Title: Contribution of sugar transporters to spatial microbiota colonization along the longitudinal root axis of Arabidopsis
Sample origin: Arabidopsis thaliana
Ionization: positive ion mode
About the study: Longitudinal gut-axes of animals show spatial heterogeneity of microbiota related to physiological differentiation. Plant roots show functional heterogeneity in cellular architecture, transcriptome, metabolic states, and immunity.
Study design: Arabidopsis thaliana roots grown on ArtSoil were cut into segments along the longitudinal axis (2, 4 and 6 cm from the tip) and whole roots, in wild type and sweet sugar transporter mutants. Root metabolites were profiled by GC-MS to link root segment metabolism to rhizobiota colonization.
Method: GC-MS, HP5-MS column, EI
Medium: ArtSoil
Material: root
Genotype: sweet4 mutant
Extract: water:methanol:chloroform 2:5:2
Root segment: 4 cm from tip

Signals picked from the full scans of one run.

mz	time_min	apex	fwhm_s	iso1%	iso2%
120.0	5.92	3.6e3	1	-	-
197.0	5.92	3.3e3	1	19	-
241.1	5.92	2.8e3	1	16	-
122.0	5.93	1.2e4	1	16	9
136.0	5.93	8.4e3	2	-	-
66.9	5.93	3.3e3	8	-	-
137.0	5.93	2.7e3	1	-	-
83.0	5.93	2.6e3	3	-	-
92.0	5.93	2.2e3	2	-	-
138.0	5.93	2.0e3	1	-	-
62.0	5.93	1.4e3	15	-	-
97.0	5.93	5.6e3	2	-	-
112.1	5.93	2.6e3	2	-	-
95.0	5.93	1.9e3	2	-	-
99.0	5.93	1.8e3	2	-	-
138.9	5.93	1.5e3	2	-	-
181.0	5.93	3.9e3	1	16	-
265.0	5.95	2.8e3	1	21	13
193.0	5.96	4.2e3	1	20	11
247.0	5.96	4.1e3	1	25	26
189.0	5.96	3.4e3	1	-	-
176.9	5.96	2.7e3	1	-	-
205.0	5.96	1.7e3	1	-	-
211.0	5.96	1.6e3	1	-	-
189.9	5.96	1.3e3	1	-	-
279.1	5.96	7.8e3	1	28	28
263.0	5.96	2.6e3	1	-	-
154.0	5.97	2.6e3	1	-	-
66.9	5.98	2.8e3	2	-	-
113.1	5.98	5.0e3	2	-	-
115.0	5.98	4.4e3	2	-	-
171.1	5.98	4.5e3	1	12	10
174.0	6.07	6.4e3	2	22	-
228.0	6.08	5.6e3	1	14	8
295.0	6.09	1.3e3	2	-	-
97.1	6.09	6.1e3	2	-	-
128.1	6.09	5.3e3	2	-	-
95.0	6.09	2.2e3	2	-	-
129.0	6.09	1.3e3	4	-	-
98.0	6.12	3.4e3	2	-	-
166.0	6.12	2.7e3	1	18	-
151.0	6.12	9.0e3	1	16	-
99.1	6.12	3.8e3	2	-	-
84.1	6.13	8.3e3	2	-	-
70.1	6.13	1.1e4	3	-	-
113.1	6.13	7.1e3	2	16	-
83.0	6.13	2.3e3	3	-	-
170.1	6.13	1.3e3	1	-	-
174.1	6.14	8.1e3	1	-	-
146.1	6.14	5.2e3	5	-	-
112.1	6.15	3.2e3	3	-	-
175.0	6.15	1.5e3	2	-	-
279.0	6.16	1.2e4	1	-	-
193.0	6.16	7.1e3	1	19	14
189.0	6.16	6.5e3	2	23	-
247.0	6.16	5.9e3	1	-	-
176.9	6.16	4.3e3	1	-	-
280.0	6.16	4.0e3	1	-	-
265.0	6.16	3.9e3	1	27	28
205.0	6.16	2.4e3	1	-	-
211.0	6.16	2.0e3	2	-	-
124.0	6.16	1.8e3	1	-	-
247.9	6.16	1.7e3	2	-	-
178.9	6.16	1.3e3	2	-	-
140.1	6.16	4.3e3	1	-	-
263.0	6.16	4.1e3	1	31	-
145.0	6.16	3.0e3	1	-	-
281.0	6.16	2.8e3	2	30	12
203.0	6.16	1.9e3	1	-	-
248.9	6.16	1.6e3	2	26	-
162.9	6.16	1.6e3	1	-	-
187.0	6.16	3.7e3	2	20	-
104.0	6.17	3.2e3	2	-	-
256.0	6.17	1.9e3	1	-	-
85.1	6.19	9.6e3	2	-	-
99.1	6.19	1.9e3	2	-	-
88.0	6.20	9.1e3	2	-	-
101.0	6.20	4.3e3	1	-	-
102.0	6.20	3.6e3	2	-	-
116.0	6.20	2.4e3	2	-	-
203.0	6.20	1.5e3	1	-	-
129.0	6.21	3.2e3	2	-	-
175.0	6.21	1.5e3	1	-	-
174.0	6.26	8.6e3	1	15	-
146.1	6.27	4.8e3	3	-	-
221.0	6.28	4.3e3	1	-	-
197.0	6.28	2.5e3	1	-	-
251.0	6.28	2.6e3	1	16	23
83.0	6.29	2.1e3	2	-	-
117.0	6.30	1.1e4	2	-	-
129.0	6.30	2.8e3	2	-	-
145.0	6.30	2.1e3	1	-	-
120.0	6.33	1.6e3	2	-	-
105.0	6.33	4.7e3	3	-	-
95.0	6.35	1.3e3	2	-	-
205.1	6.36	1.1e4	1	21	-
133.0	6.36	9.1e3	2	-	-
161.0	6.36	5.1e3	1	20	15
146.1	6.36	5.0e3	4	-	-
66.9	6.36	3.7e3	7	-	-
207.0	6.37	9.7e3	2	23	18
192.9	6.37	2.6e3	1	22	18
237.0	6.37	2.4e3	1	-	-
281.1	6.38	3.6e3	1	28	14
124.0	6.40	1.4e3	2	-	-
173.1	6.43	4.1e3	1	19	-
117.0	6.44	7.5e3	2	-	-
145.0	6.45	7.3e3	1	-	-
160.1	6.45	6.7e3	2	20	9
98.1	6.45	5.6e3	2	-	-
83.1	6.45	4.4e3	2	-	-
144.0	6.45	3.9e3	2	-	-
129.0	6.45	3.3e3	2	-	-
159.0	6.45	1.8e3	1	-	-
99.0	6.45	1.4e3	2	-	-
146.1	6.45	4.9e3	4	-	-
146.1	6.49	4.7e3	2	-	-
154.0	6.49	2.1e3	2	-	-
170.0	6.51	6.3e3	1	13	8
120.0	6.51	2.7e3	2	-	-
217.0	6.51	3.5e3	1	19	11
102.0	6.51	3.0e3	2	-	-
155.0	6.56	2.4e3	1	-	-
172.9	6.56	1.4e3	1	-	-
154.0	6.56	1.1e4	1	-	-
198.0	6.60	1.8e3	1	-	-
114.0	6.61	1.5e3	2	-	-
117.0	6.61	1.2e4	2	-	-
159.1	6.61	1.2e4	1	-	-
129.0	6.61	9.1e3	1	-	-
115.1	6.61	8.3e3	2	-	-
143.0	6.61	6.8e3	2	-	-
160.1	6.61	5.6e3	1	-	-
109.1	6.61	5.3e3	2	-	-
66.9	6.61	4.0e3	4	-	-
144.0	6.61	2.0e3	2	-	-
161.0	6.61	1.4e3	2	-	-
157.0	6.61	1.3e3	2	-	-
146.1	6.61	5.0e3	2	-	-
111.1	6.61	4.6e3	2	-	-
173.1	6.61	3.7e3	1	18	-
187.1	6.61	1.8e3	3	-	-
113.1	6.62	1.0e4	2	-	-
95.0	6.62	2.5e3	2	-	-
70.0	6.62	7.5e3	2	-	-
112.1	6.62	1.8e3	2	-	-
85.1	6.62	1.1e4	2	-	-
84.1	6.62	5.2e3	2	-	-
99.1	6.63	3.3e3	2	-	-
105.0	6.64	4.4e3	4	-	-
151.0	6.66	6.0e3	1	-	-
152.0	6.66	2.7e3	1	-	-
244.0	6.66	9.4e3	1	16	9
274.0	6.66	1.7e3	1	-	-
83.0	6.67	1.8e3	2	-	-
104.0	6.67	2.8e3	2	-	-
89.0	6.67	2.5e3	2	-	-
112.0	6.67	1.6e3	2	-	-
111.0	6.67	1.4e3	2	-	-
100.0	6.68	5.5e3	2	-	-
191.0	6.68	3.3e3	2	-	-
128.0	6.68	2.8e3	2	-	-
114.0	6.68	2.1e3	2	-	-
190.1	6.68	8.2e3	1	-	-
218.1	6.68	4.5e3	1	22	12
94.0	6.68	3.1e3	1	-	-
101.9	6.68	2.0e3	3	-	-
71.1	6.69	7.7e3	2	-	-
85.1	6.69	4.5e3	2	-	-
204.0	6.69	2.6e3	1	22	-
84.0	6.69	2.1e3	2	-	-
146.1	6.72	3.9e3	2	-	-
155.0	6.78	1.8e3	1	-	-
182.9	6.81	1.3e3	1	-	-
214.0	6.84	5.6e3	2	12	7
120.0	6.84	2.0e3	2	-	-
197.9	6.84	2.0e3	1	-	-
226.0	6.85	1.7e3	1	-	-
240.0	6.85	6.1e3	2	20	13
225.0	6.85	5.7e3	2	-	-
221.0	6.85	4.0e3	1	21	-
278.0	6.85	3.9e3	1	22	11
332.0	6.85	3.6e3	1	31	24
205.0	6.85	2.5e3	1	-	-
151.0	6.85	1.6e3	2	-	-
155.0	6.86	7.5e3	2	14	8
204.0	6.86	2.9e3	1	-	-
176.0	6.86	2.0e3	1	-	-
105.0	6.86	6.2e3	2	-	-
88.0	6.86	4.3e3	3	-	-
123.1	6.87	8.2e3	1	-	-
93.0	6.87	5.3e3	2	-	-
70.0	6.87	5.3e3	2	-	-
108.1	6.87	5.1e3	2	-	-
112.1	6.87	4.8e3	1	-	-
101.0	6.87	4.0e3	2	-	-
114.0	6.87	3.1e3	1	-	-
124.1	6.87	1.2e4	1	16	-
67.0	6.87	1.1e4	2	-	-
81.1	6.87	1.1e4	1	-	-
138.1	6.87	9.8e3	1	-	-
95.1	6.87	9.8e3	1	-	-
141.1	6.87	8.9e3	1	-	-
80.1	6.87	7.5e3	2	-	-
94.1	6.87	7.4e3	1	-	-
68.1	6.87	6.5e3	2	-	-
111.1	6.87	5.8e3	2	-	-
71.1	6.87	5.6e3	2	-	-
121.1	6.87	3.0e3	2	-	-
109.0	6.87	2.7e3	2	-	-
113.0	6.87	2.6e3	2	-	-
65.0	6.87	2.6e3	2	-	-
168.2	6.87	1.9e3	1	-	-
199.9	6.89	1.3e3	2	-	-
265.0	6.91	3.2e3	2	-	-
208.0	6.91	1.3e3	2	-	-
325.1	6.91	7.9e3	1	33	20
248.9	6.91	2.0e3	2	-	-
192.9	6.91	1.9e3	1	22	20
228.0	6.92	6.2e3	1	15	5
129.0	6.92	2.7e3	2	-	-
124.1	6.93	1.2e4	1	14	-
80.0	6.93	8.8e3	2	-	-
95.1	6.93	8.0e3	2	-	-
123.1	6.93	7.0e3	1	-	-
68.0	6.93	6.2e3	1	-	-
112.1	6.93	4.8e3	2	-	-
108.0	6.93	4.6e3	2	-	-
168.1	6.93	1.5e3	2	-	-
81.1	6.94	1.2e4	1	-	-
67.1	6.94	1.0e4	2	-	-
138.1	6.94	8.9e3	1	-	-
122.1	6.94	8.7e3	1	-	-
141.1	6.94	7.9e3	1	-	-
94.1	6.94	6.8e3	1	-	-
111.1	6.94	5.6e3	1	-	-
93.0	6.94	4.6e3	2	-	-
140.1	6.94	3.8e3	2	-	-
101.0	6.94	3.7e3	2	-	-
121.0	6.94	3.3e3	1	-	-
65.0	6.94	2.6e3	2	-	-
251.1	6.97	1.0e4	2	-	-
182.0	6.97	2.3e3	3	-	-
113.0	6.97	8.6e3	2	-	-
120.0	6.98	2.8e3	2	-	-
197.0	6.98	1.4e3	2	-	-
171.0	6.98	8.4e3	2	14	-
212.1	6.98	5.9e3	2	-	-
109.0	6.98	4.8e3	2	-	-
114.0	6.98	3.6e3	2	-	-
99.0	6.98	2.9e3	2	-	-
102.0	6.98	2.6e3	3	-	-
252.0	6.98	2.5e3	2	-	-
161.0	6.98	2.4e3	2	-	-
112.0	6.98	2.3e3	2	-	-
213.0	6.98	2.1e3	1	-	-
128.0	6.98	2.0e3	3	-	-
206.0	6.98	1.8e3	2	-	-
144.0	6.98	1.6e3	2	-	-
167.0	6.98	1.5e3	2	-	-
68.0	6.99	7.9e3	2	-	-
210.0	6.99	7.7e3	2	-	-
143.0	6.99	5.2e3	2	-	-
220.1	6.99	4.0e3	2	-	-
156.0	6.99	3.7e3	2	-	-
195.0	6.99	2.4e3	2	-	-
196.0	6.99	1.7e3	2	-	-
158.0	6.99	1.2e3	2	-	-
190.0	7.00	3.2e3	1	-	-
219.0	7.00	1.7e3	1	-	-
175.0	7.00	1.5e3	1	-	-
173.0	7.00	3.6e3	1	21	-
145.0	7.00	3.2e3	2	-	-
129.0	7.00	1.5e3	3	-	-
204.0	7.01	1.5e3	1	-	-
125.0	7.03	5.6e3	1	-	-
169.0	7.03	4.2e3	1	-	-
95.0	7.03	2.1e3	2	-	-
162.0	7.03	1.4e3	1	-	-
225.0	7.03	4.7e3	1	-	-
221.0	7.03	2.5e3	2	23	17
205.0	7.03	2.2e3	1	-	-
150.0	7.07	7.6e3	2	-	-
122.0	7.07	2.8e3	1	17	27
92.0	7.07	2.3e3	2	-	-
151.0	7.07	2.5e3	2	-	-
125.0	7.07	1.5e3	2	-	-
65.0	7.07	1.5e3	4	-	-
66.9	7.12	6.9e3	2	-	-
85.1	7.12	1.1e4	2	-	-
99.0	7.12	1.0e4	2	-	-
114.0	7.12	8.6e3	2	-	-
113.0	7.12	8.5e3	2	-	-
189.1	7.12	8.1e3	1	-	-
151.0	7.12	7.6e3	2	-	-
129.0	7.12	4.7e3	2	-	-
137.0	7.12	2.5e3	2	-	-
143.0	7.12	5.6e3	2	-	-
127.9	7.12	2.2e3	2	-	-
233.0	7.13	1.6e3	2	-	-
177.0	7.14	5.0e3	2	22	23
81.0	7.15	1.1e4	1	-	-
281.0	7.15	2.7e3	3	30	20
323.0	7.15	2.1e3	2	35	-
153.9	7.15	2.1e3	2	-	-
83.0	7.15	1.8e3	4	-	-
170.0	7.15	1.6e3	1	-	-
111.0	7.15	8.3e3	1	-	-
339.0	7.15	2.7e3	2	34	29
251.0	7.15	2.7e3	1	25	-
249.0	7.15	2.4e3	1	-	-
109.0	7.15	2.0e3	2	-	-
125.0	7.15	1.7e3	1	-	-
84.0	7.15	4.2e3	2	-	-
113.1	7.16	9.3e3	2	-	-
112.0	7.16	3.5e3	2	-	-
98.0	7.16	4.5e3	2	-	-
66.9	7.16	2.2e3	9	-	-
68.0	7.16	1.4e3	7	-	-
101.0	7.20	7.6e3	2	-	-
129.0	7.20	5.4e3	2	-	-
116.0	7.20	4.4e3	2	-	-
173.0	7.20	3.7e3	2	-	-
99.0	7.20	2.9e3	2	-	-
160.0	7.20	2.3e3	2	-	-
145.0	7.20	1.4e3	2	-	-
111.0	7.21	4.0e3	2	-	-
82.0	7.21	1.3e3	3	-	-
188.0	7.27	2.5e3	1	16	10
170.0	7.27	1.7e3	2	-	-
165.0	7.27	1.8e3	2	-	-
355.1	7.28	6.3e3	1	39	25
167.0	7.28	1.4e3	3	-	-
267.0	7.28	5.7e3	1	26	20
152.0	7.28	4.6e3	2	-	-
221.0	7.29	1.4e3	2	-	-
85.0	7.32	3.9e3	2	-	-
99.1	7.32	1.3e3	2	-	-
116.0	7.34	2.3e3	2	-	-
115.0	7.36	4.0e3	2	-	-
201.1	7.36	2.2e3	2	-	-
117.0	7.38	1.0e4	2	-	-
129.0	7.38	2.7e3	2	-	-
145.0	7.38	1.5e3	3	-	-
95.0	7.39	2.1e3	2	-	-
128.0	7.40	4.6e3	1	-	-
267.0	7.42	3.7e3	2	30	25
355.1	7.42	4.1e3	2	38	29
179.0	7.43	2.3e3	3	-	-
159.0	7.43	2.0e3	2	-	-
216.1	7.43	9.1e3	2	22	10
188.0	7.43	8.8e3	1	21	10
114.1	7.43	5.1e3	1	-	-
231.1	7.43	1.9e3	1	27	-
102.0	7.45	2.2e3	2	-	-
129.0	7.45	2.1e3	3	-	-
195.1	7.46	4.5e3	1	21	10
178.0	7.46	2.8e3	2	-	-
226.9	7.46	1.9e3	5	-	-
99.0	7.46	1.7e3	4	-	-
106.0	7.46	7.8e3	2	-	-
82.5	7.46	2.9e3	1	-	-
242.0	7.46	1.3e3	2	-	-
89.0	7.50	3.9e3	2	-	-
189.0	7.50	3.0e3	2	20	-
70.1	7.51	1.1e4	2	-	-
250.9	7.51	2.9e3	2	-	-
249.0	7.51	8.3e3	1	28	-
191.0	7.51	4.2e3	2	-	-
193.0	7.51	2.3e3	1	23	-
188.0	7.51	1.9e3	2	-	-
285.0	7.51	1.7e3	1	-	-
353.0	7.51	1.5e3	1	-	-
170.0	7.51	1.4e3	3	-	-
205.0	7.52	2.1e3	2	-	-
187.1	7.52	3.9e3	1	-	-
355.0	7.54	2.2e3	2	30	28
82.0	7.54	2.4e3	2	-	-
97.1	7.55	4.8e3	2	-	-
109.1	7.55	3.4e3	1	-	-
66.9	7.55	2.7e3	10	-	-
124.1	7.55	1.8e3	2	-	-
68.0	7.55	3.2e3	2	-	-
99.0	7.55	2.2e3	2	-	-
95.0	7.55	1.6e3	2	-	-
98.0	7.55	3.1e3	2	-	-
137.0	7.55	1.6e3	2	-	-
163.0	7.56	6.8e3	1	20	20
211.0	7.56	4.6e3	1	17	10
256.0	7.56	4.1e3	1	21	9
194.9	7.56	2.6e3	2	16	17
168.0	7.58	1.4e3	2	-	-
166.0	7.59	2.3e3	1	-	-
151.0	7.59	3.4e3	2	-	-
266.9	7.63	1.6e3	2	-	-
355.0	7.63	1.5e3	1	39	-
241.0	7.63	2.2e3	2	17	-
187.0	7.64	1.7e3	1	-	-
266.9	7.66	1.5e3	2	-	-
177.0	7.67	1.9e3	1	-	-
